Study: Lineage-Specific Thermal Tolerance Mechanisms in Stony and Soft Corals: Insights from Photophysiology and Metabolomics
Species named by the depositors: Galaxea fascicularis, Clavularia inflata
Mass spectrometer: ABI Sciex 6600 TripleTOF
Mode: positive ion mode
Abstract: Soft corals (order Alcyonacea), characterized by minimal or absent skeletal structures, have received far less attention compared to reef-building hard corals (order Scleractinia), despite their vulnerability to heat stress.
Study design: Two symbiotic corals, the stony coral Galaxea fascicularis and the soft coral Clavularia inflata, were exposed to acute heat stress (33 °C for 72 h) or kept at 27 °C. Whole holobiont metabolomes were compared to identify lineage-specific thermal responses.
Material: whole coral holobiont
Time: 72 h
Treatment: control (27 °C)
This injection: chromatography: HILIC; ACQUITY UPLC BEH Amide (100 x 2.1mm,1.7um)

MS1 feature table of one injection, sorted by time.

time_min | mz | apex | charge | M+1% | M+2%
3.13 | 199.098 | 1.2e6 | - | - | -
3.14 | 175.050 | 1.7e6 | - | - | -
3.14 | 275.074 | 1.7e6 | - | - | -
3.14 | 188.093 | 1.3e6 | - | - | -
3.14 | 159.017 | 1.3e6 | - | - | -
3.14 | 172.087 | 1.2e6 | - | - | -
3.15 | 576.354 | 8.4e6 | 1 | 36 | -
3.15 | 450.199 | 2.5e6 | - | - | -
3.15 | 438.298 | 1.8e6 | - | - | -
3.15 | 573.212 | 1.3e6 | - | - | -
3.16 | 538.423 | 6.4e6 | 1 | 30 | -
3.16 | 126.078 | 6.2e6 | - | - | -
3.16 | 365.302 | 3.8e6 | - | - | -
3.16 | 361.161 | 3.6e6 | 1 | 18 | -
3.16 | 444.369 | 2.4e6 | - | - | -
3.16 | 355.150 | 1.4e6 | - | - | -
3.16 | 438.321 | 1.3e6 | - | - | -
3.16 | 127.073 | 1.3e6 | - | - | -
3.16 | 467.226 | 1.2e6 | - | - | -
3.16 | 180.150 | 1.1e6 | - | - | -
3.16 | 230.140 | 1.1e6 | - | - | -
3.17 | 321.167 | 1.0e7 | - | - | -
3.17 | 610.432 | 7.8e6 | 1 | 45 | -
3.17 | 316.248 | 5.8e6 | - | - | -
3.17 | 430.353 | 2.0e6 | - | - | -
3.17 | 329.291 | 1.6e6 | - | - | -
3.17 | 137.082 | 1.4e6 | - | - | -
3.17 | 140.093 | 1.2e6 | - | - | -
3.17 | 81.045 | 1.1e6 | - | - | -
3.17 | 364.143 | 1.1e6 | - | - | -
3.17 | 305.134 | 1.0e6 | - | - | -
3.18 | 480.332 | 3.2e6 | 1 | 36 | -
3.18 | 123.040 | 2.1e6 | - | - | -
3.18 | 301.042 | 2.0e6 | - | - | -
3.18 | 462.342 | 1.9e6 | - | - | -
3.18 | 668.583 | 1.2e6 | 1 | 39 | -
3.18 | 189.113 | 1.2e6 | - | - | -
3.18 | 165.114 | 1.1e6 | - | - | -
3.19 | 216.123 | 2.8e6 | - | - | -
3.19 | 552.277 | 1.9e6 | - | - | -
3.19 | 382.281 | 1.8e6 | - | - | -
3.19 | 159.067 | 1.2e6 | - | - | -
3.19 | 166.098 | 1.0e6 | - | - | -
3.20 | 518.493 | 1.2e7 | 1 | 35 | 9
3.20 | 182.140 | 1.2e7 | - | - | -
3.20 | 643.518 | 1.1e7 | 1 | 41 | 13
3.20 | 592.382 | 7.3e6 | 1 | 42 | -
3.20 | 314.233 | 4.3e6 | - | - | -
3.20 | 608.361 | 3.0e6 | - | - | -
3.20 | 496.341 | 2.4e6 | - | - | -
3.20 | 625.507 | 2.4e6 | 1 | 47 | -
3.20 | 600.410 | 2.3e6 | 1 | 33 | -
3.20 | 500.483 | 2.3e6 | 1 | 33 | -
3.20 | 156.150 | 2.2e6 | - | - | -
3.20 | 214.166 | 1.8e6 | - | - | -
3.20 | 535.240 | 1.7e6 | - | - | -
3.20 | 187.098 | 1.6e6 | - | - | -
3.20 | 665.500 | 1.5e6 | - | - | -
3.20 | 178.109 | 1.4e6 | - | - | -
3.20 | 548.348 | 1.4e6 | - | - | -
3.20 | 473.300 | 1.4e6 | - | - | -
3.20 | 200.093 | 1.4e6 | - | - | -
3.20 | 213.113 | 1.3e6 | - | - | -
3.20 | 695.325 | 1.2e6 | - | - | -
3.20 | 693.310 | 1.1e6 | - | - | -
3.22 | 428.337 | 9.4e6 | 1 | 25 | -
3.22 | 415.157 | 3.1e6 | - | - | -
3.22 | 330.166 | 2.6e6 | - | - | -
3.22 | 198.124 | 2.3e6 | - | - | -
3.22 | 588.374 | 2.3e6 | - | - | -
3.22 | 126.066 | 2.3e6 | - | - | -
3.22 | 417.173 | 1.9e6 | - | - | -
3.22 | 478.366 | 1.7e6 | - | - | -
3.22 | 274.673 | 1.5e6 | - | - | -
3.22 | 504.478 | 1.3e6 | - | - | -
3.22 | 610.360 | 1.3e6 | - | - | -
3.22 | 629.502 | 1.2e6 | - | - | -
3.23 | 416.337 | 7.3e6 | 1 | 26 | -
3.23 | 122.071 | 6.3e6 | - | - | -
3.23 | 628.442 | 5.5e6 | 1 | 41 | -
3.23 | 502.294 | 2.6e6 | - | - | -
3.23 | 73.076 | 1.6e6 | - | - | -
3.23 | 174.124 | 1.4e6 | - | - | -
3.23 | 464.351 | 1.3e6 | - | - | -
3.23 | 203.103 | 1.2e6 | - | - | -
3.23 | 543.201 | 1.2e6 | - | - | -
3.23 | 180.102 | 1.2e6 | - | - | -
3.24 | 582.401 | 6.3e6 | 1 | 37 | -
3.24 | 508.377 | 3.7e6 | 1 | 28 | -
3.24 | 412.306 | 3.0e6 | 1 | 27 | -
3.24 | 518.359 | 2.8e6 | - | - | -
3.24 | 101.107 | 1.4e6 | - | - | -
3.24 | 396.275 | 1.1e6 | - | - | -
3.25 | 209.151 | 1.4e7 | - | - | -
3.25 | 414.322 | 4.0e6 | 1 | 27 | -
3.25 | 254.161 | 2.1e6 | - | - | -
3.26 | 432.324 | 5.7e6 | 1 | 25 | -
3.26 | 242.161 | 3.6e6 | - | - | -
3.26 | 194.118 | 2.8e6 | - | - | -
3.27 | 100.112 | 1.3e7 | 1 | 9 | -
